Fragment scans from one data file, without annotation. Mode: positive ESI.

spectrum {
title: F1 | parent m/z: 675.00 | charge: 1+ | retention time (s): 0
#mass/charge;Abund [%]
234.9923;4
314.0639;3
332.0397;100
431.0465;4
510.0266;4
528.0179;8
657.0358;10
658.0679;6
}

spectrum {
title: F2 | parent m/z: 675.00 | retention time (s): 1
#mass/charge;Abund [%]
234.9937;4
314.0403;3
332.0517;100
431.0659;4
509.9743;4
528.0045;7
657.0376;10
658.0571;7
}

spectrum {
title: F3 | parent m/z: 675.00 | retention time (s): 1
#mass/charge;Abund [%]
234.9950;4
314.1462;3
332.0856;100
431.1121;4
510.0343;4
528.0659;7
657.0801;11
658.1172;6
}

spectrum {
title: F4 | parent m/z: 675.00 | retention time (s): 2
#mass/charge;Abund [%]
234.9986;4
314.0739;3
332.0975;100
431.1105;4
509.9896;4
528.0297;7
639.0608;3
657.0837;11
658.1053;7
}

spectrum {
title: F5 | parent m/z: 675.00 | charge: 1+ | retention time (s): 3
#mass/charge;Abund [%]
234.9951;5
314.0667;4
332.0768;100
431.0743;4
509.9930;4
528.0226;7
657.0370;11
658.0887;7
}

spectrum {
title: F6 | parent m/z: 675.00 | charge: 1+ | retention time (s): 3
#mass/charge;Abund [%]
235.0121;4
314.0713;3
332.0908;100
431.0978;3
510.0056;4
528.0494;8
657.0504;11
658.0449;6
}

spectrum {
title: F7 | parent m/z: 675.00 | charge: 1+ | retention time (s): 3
#mass/charge;Abund [%]
234.9738;4
314.0223;4
332.0567;100
431.0531;3
509.9961;3
527.9835;7
656.9983;10
658.0135;6
}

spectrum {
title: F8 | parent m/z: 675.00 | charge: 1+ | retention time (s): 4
#mass/charge;Abund [%]
234.9705;4
314.0807;4
332.0994;100
431.0773;4
510.0314;3
528.0359;8
657.0876;11
658.0981;7
}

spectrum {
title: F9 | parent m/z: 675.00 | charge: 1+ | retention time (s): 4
#mass/charge;Abund [%]
235.0132;5
314.0942;4
332.0880;100
431.0436;4
510.0207;5
528.0394;8
657.0732;11
658.1007;7
}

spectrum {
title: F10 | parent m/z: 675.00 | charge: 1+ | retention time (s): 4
#mass/charge;Abund [%]
235.0058;4
314.0901;3
332.0667;100
431.0984;4
510.0083;4
528.0615;8
657.1025;11
658.0988;7
}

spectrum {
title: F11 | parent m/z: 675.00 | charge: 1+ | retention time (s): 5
#mass/charge;Abund [%]
235.0057;4
314.0706;3
332.0528;100
431.0556;3
528.0220;6
657.0507;10
658.0412;6
}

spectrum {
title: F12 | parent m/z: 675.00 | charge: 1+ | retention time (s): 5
#mass/charge;Abund [%]
234.9799;4
314.0804;4
332.0852;100
431.0726;4
509.9954;3
528.0037;7
657.0548;12
658.0580;6
}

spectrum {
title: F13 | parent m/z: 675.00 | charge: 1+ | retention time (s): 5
#mass/charge;Abund [%]
234.9786;4
314.0663;3
332.0606;100
431.0874;4
509.9922;4
528.0087;7
657.0564;12
658.0665;7
}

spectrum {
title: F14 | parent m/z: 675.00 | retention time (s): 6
#mass/charge;Abund [%]
234.9943;5
314.0841;4
332.0867;100
431.0966;4
510.0432;4
528.0687;8
657.0685;10
658.0879;8
}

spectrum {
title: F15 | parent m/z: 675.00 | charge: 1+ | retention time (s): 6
#mass/charge;Abund [%]
234.9638;4
332.0302;100
431.0592;4
509.9751;4
527.9888;7
657.0085;11
658.0536;6
}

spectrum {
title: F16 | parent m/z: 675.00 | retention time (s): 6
#mass/charge;Abund [%]
234.9449;4
314.0480;4
332.0381;100
431.0745;4
509.9876;4
528.0098;7
657.0378;11
658.0536;6
}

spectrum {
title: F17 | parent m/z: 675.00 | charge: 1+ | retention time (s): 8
#mass/charge;Abund [%]
234.9888;4
314.0938;3
332.0829;100
431.0919;4
510.0182;4
528.0557;8
657.0956;10
658.1224;6
}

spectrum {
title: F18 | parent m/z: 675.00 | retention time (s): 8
#mass/charge;Abund [%]
234.9993;4
314.1014;3
332.0867;100
431.0857;4
510.0078;4
528.0348;7
657.0416;12
658.0777;7
}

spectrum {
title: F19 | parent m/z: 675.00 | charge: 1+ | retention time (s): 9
#mass/charge;Abund [%]
234.9794;4
332.0407;100
431.0548;4
509.9532;4
527.9862;7
657.0068;10
658.0229;7
}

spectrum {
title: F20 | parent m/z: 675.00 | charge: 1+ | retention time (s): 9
#mass/charge;Abund [%]
235.0067;4
314.0372;3
332.0568;100
431.0679;4
510.0129;4
528.0077;8
657.0562;11
658.0654;7
}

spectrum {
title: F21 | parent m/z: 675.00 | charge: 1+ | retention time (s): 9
#mass/charge;Abund [%]
235.0330;4
314.1066;3
332.0902;100
431.1023;4
510.0306;4
528.0627;8
657.1102;11
658.0956;7
}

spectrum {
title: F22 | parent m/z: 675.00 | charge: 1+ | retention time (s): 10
#mass/charge;Abund [%]
234.9598;5
314.0090;4
332.0426;100
431.1183;4
528.0026;8
657.0117;10
658.0180;8
}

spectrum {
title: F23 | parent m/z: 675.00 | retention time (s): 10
#mass/charge;Abund [%]
234.9506;5
314.0427;3
332.0391;100
431.0366;4
510.0041;4
527.9764;8
656.9995;11
658.0306;7
}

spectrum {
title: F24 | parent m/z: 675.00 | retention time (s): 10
#mass/charge;Abund [%]
235.0139;5
314.0634;3
332.0688;100
431.0572;4
509.9934;4
528.0068;8
657.0500;11
658.0548;7
}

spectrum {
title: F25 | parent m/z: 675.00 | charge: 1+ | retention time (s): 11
#mass/charge;Abund [%]
234.9904;4
314.0424;4
332.0444;100
431.0457;4
509.9499;3
528.0034;8
657.0331;11
658.0461;7
}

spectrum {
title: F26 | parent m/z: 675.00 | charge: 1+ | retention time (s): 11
#mass/charge;Abund [%]
235.0293;5
314.0993;4
332.1236;100
431.0991;4
510.0585;4
528.0827;8
657.0951;11
658.1399;7
}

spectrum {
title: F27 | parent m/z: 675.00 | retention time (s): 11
#mass/charge;Abund [%]
234.9602;5
314.0666;3
332.0498;100
431.0844;4
510.0175;4
528.0423;8
657.0504;11
658.0548;7
}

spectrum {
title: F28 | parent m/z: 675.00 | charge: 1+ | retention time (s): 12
#mass/charge;Abund [%]
235.0238;5
314.1006;3
332.1100;100
431.1191;4
510.0216;4
528.0443;8
657.0878;11
658.0779;7
}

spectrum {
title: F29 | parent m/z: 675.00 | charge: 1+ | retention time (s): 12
#mass/charge;Abund [%]
235.0137;4
314.0590;3
332.0719;100
431.0618;4
509.9867;4
528.0271;8
657.0602;11
658.0695;8
}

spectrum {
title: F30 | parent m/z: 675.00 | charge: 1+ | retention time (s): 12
#mass/charge;Abund [%]
234.9971;4
314.0938;3
332.0922;100
431.0871;3
510.0130;3
528.0324;7
657.0448;10
658.1048;7
}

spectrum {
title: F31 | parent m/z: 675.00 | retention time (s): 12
#mass/charge;Abund [%]
234.9826;4
314.0791;3
332.0839;100
431.0965;4
509.9925;4
528.0547;8
657.0645;12
658.0796;7
}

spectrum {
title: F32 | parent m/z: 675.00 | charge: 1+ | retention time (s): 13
#mass/charge;Abund [%]
235.0040;5
332.0802;100
431.0629;4
509.9518;3
528.0318;9
657.0464;10
658.0467;8
}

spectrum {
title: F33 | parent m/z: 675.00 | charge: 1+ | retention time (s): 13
#mass/charge;Abund [%]
235.0365;4
314.1320;4
332.0969;100
431.1090;4
510.0654;4
528.0587;8
657.1238;11
658.1150;8
}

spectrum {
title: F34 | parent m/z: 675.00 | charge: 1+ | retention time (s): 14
#mass/charge;Abund [%]
234.9763;4
314.0584;3
332.0418;100
431.0256;3
509.9790;4
527.9811;8
657.0201;10
658.0204;7
}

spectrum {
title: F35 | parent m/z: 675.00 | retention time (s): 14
#mass/charge;Abund [%]
234.9958;4
314.0774;3
332.0852;100
431.0850;4
509.9847;4
528.0186;9
657.0824;11
658.0738;9
}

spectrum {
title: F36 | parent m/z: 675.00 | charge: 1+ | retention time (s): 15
#mass/charge;Abund [%]
234.9812;5
332.0698;100
431.0667;3
509.9983;3
528.0216;8
657.0620;11
658.0845;7
}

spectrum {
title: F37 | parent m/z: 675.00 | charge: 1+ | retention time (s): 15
#mass/charge;Abund [%]
234.9603;4
314.0627;4
332.0903;100
431.0752;4
509.9884;4
528.0042;8
657.0024;10
658.0208;7
}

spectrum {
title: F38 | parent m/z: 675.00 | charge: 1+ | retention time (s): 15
#mass/charge;Abund [%]
235.0002;4
314.0923;3
332.0931;100
431.0729;4
510.0393;4
528.0333;8
657.0955;11
658.0946;7
}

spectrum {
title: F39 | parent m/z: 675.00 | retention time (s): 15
#mass/charge;Abund [%]
234.9786;4
314.0735;3
332.0547;100
431.0411;4
509.9516;4
527.9786;7
657.0038;11
658.0294;8
}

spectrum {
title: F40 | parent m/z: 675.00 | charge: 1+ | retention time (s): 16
#mass/charge;Abund [%]
235.0508;4
314.0902;4
332.1152;100
431.1400;4
510.0286;4
528.0560;9
657.0839;11
658.1124;8
}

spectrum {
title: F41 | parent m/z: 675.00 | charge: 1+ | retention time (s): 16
#mass/charge;Abund [%]
234.9788;4
314.0652;3
332.0640;100
431.0439;4
509.9472;4
527.9967;8
657.0292;11
658.0328;7
}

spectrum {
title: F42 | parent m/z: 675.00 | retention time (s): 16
#mass/charge;Abund [%]
234.9934;4
314.1044;3
332.0775;100
431.1649;4
510.0080;4
528.0284;8
657.0566;11
658.0892;7
}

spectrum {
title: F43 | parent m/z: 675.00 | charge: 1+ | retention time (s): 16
#mass/charge;Abund [%]
234.9613;4
314.0504;3
332.0655;100
431.0377;4
509.9810;3
528.0057;9
656.9967;11
658.0297;8
}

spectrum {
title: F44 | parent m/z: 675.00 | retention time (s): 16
#mass/charge;Abund [%]
234.9728;5
314.0468;3
332.0382;100
431.0751;3
509.9850;4
528.0071;8
656.9995;11
658.0110;8
}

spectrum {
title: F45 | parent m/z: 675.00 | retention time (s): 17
#mass/charge;Abund [%]
234.9838;4
314.0474;3
332.0687;100
431.0519;4
509.9937;4
528.0129;8
657.0543;11
658.0825;7
}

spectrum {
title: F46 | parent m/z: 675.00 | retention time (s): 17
#mass/charge;Abund [%]
234.9993;4
332.0596;100
431.0558;4
509.9835;4
528.0295;8
639.0541;3
657.0458;11
658.0375;7
}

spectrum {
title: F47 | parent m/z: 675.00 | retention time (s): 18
#mass/charge;Abund [%]
234.9667;4
314.0469;4
332.0655;100
431.0276;3
509.9879;4
527.9902;9
657.0166;11
658.0480;7
}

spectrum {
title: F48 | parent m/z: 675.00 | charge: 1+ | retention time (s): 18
#mass/charge;Abund [%]
235.0209;4
332.0930;100
431.1169;4
510.0420;3
528.0558;7
657.1160;10
658.1337;7
}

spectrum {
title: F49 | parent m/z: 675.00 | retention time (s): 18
#mass/charge;Abund [%]
235.0305;5
314.0919;4
332.1013;100
431.1109;3
510.0267;4
528.0492;9
657.0815;11
658.0859;7
}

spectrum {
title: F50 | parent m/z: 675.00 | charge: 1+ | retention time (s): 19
#mass/charge;Abund [%]
234.9868;4
314.0468;4
332.0620;100
431.0916;4
509.9738;4
528.0238;9
657.0484;11
658.0524;7
}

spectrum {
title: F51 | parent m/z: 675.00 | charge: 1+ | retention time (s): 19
#mass/charge;Abund [%]
235.0012;4
314.0520;4
332.0559;100
431.0690;4
509.9977;4
528.0422;10
657.0659;10
658.0940;7
}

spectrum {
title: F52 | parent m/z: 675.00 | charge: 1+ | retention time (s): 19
#mass/charge;Abund [%]
235.0220;5
314.0801;3
332.1064;100
431.1030;4
510.0425;4
528.0558;8
657.1067;12
658.1395;8
}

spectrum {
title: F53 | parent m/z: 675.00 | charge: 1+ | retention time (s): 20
#mass/charge;Abund [%]
235.0109;4
314.0642;4
332.1029;100
431.0942;4
509.9929;4
528.0522;7
657.0774;11
658.0777;8
}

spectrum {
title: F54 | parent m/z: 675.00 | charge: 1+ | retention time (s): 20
#mass/charge;Abund [%]
235.0068;4
332.0797;100
431.1060;4
510.0141;4
528.0617;8
657.1023;11
658.1030;8
}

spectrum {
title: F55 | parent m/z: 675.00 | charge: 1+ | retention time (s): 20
#mass/charge;Abund [%]
234.9784;4
332.0840;100
431.1044;4
509.9940;4
528.0386;8
657.0667;11
658.0803;7
}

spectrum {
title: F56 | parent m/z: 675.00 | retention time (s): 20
#mass/charge;Abund [%]
234.9690;4
314.0483;3
332.0681;100
431.0494;4
509.9891;4
528.0150;8
657.0146;11
658.0412;8
}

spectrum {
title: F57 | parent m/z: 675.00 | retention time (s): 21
#mass/charge;Abund [%]
234.9793;4
314.0629;3
332.0700;100
431.0645;4
510.0133;4
528.0420;9
657.0587;12
658.0836;9
}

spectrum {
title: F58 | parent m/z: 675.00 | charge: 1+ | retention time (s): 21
#mass/charge;Abund [%]
234.9825;4
314.0891;3
332.0743;100
431.0664;4
510.0177;4
528.0390;8
657.0461;10
658.0712;7
}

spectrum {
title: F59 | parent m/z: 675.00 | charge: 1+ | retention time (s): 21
#mass/charge;Abund [%]
235.0073;5
314.0654;3
332.0931;100
431.0880;4
509.9981;4
528.0220;9
657.0620;11
658.0907;9
}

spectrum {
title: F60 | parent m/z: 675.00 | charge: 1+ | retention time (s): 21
#mass/charge;Abund [%]
235.0427;5
314.1027;4
332.1005;100
431.1320;4
510.0730;4
528.0845;9
639.1312;3
657.1422;11
658.1524;8
}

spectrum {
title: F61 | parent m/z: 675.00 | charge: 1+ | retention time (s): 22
#mass/charge;Abund [%]
235.0107;4
314.0797;4
332.0660;100
431.0822;4
510.0074;3
528.0148;8
657.0554;10
658.0460;8
}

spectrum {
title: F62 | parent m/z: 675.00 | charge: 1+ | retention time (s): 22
#mass/charge;Abund [%]
235.0025;4
332.0610;100
431.0611;4
509.9902;3
528.0219;8
657.0415;10
658.0876;6
}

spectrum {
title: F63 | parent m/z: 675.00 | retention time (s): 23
#mass/charge;Abund [%]
235.0015;5
314.0984;3
332.1068;100
431.1160;4
510.0432;4
528.0869;8
657.0985;11
658.0897;7
}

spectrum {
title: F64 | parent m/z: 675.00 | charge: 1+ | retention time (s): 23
#mass/charge;Abund [%]
234.9907;4
314.0345;3
332.0771;100
431.0826;4
509.9950;4
528.0211;8
657.0657;11
658.0878;8
}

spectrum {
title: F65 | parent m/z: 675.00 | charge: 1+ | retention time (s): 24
#mass/charge;Abund [%]
234.9805;4
314.0631;4
332.0475;100
431.0736;4
509.9931;4
527.9952;7
657.0020;11
658.0060;7
}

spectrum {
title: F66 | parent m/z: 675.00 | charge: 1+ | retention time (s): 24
#mass/charge;Abund [%]
234.9775;4
314.0453;4
332.0595;100
431.0488;4
510.0015;4
528.0035;7
657.0402;10
658.0166;7
}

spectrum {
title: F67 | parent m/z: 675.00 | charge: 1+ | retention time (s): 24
#mass/charge;Abund [%]
234.9596;5
314.0644;4
332.0618;100
431.0466;4
510.0076;4
528.0159;9
657.0692;11
658.0981;8
}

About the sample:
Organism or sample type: Xenorhabdus nematophila
Acquired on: LTQ Velos
This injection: method: LTQ Velos LC-MS/MS
Study: desferrioxamine Xenorhabdus
Accession: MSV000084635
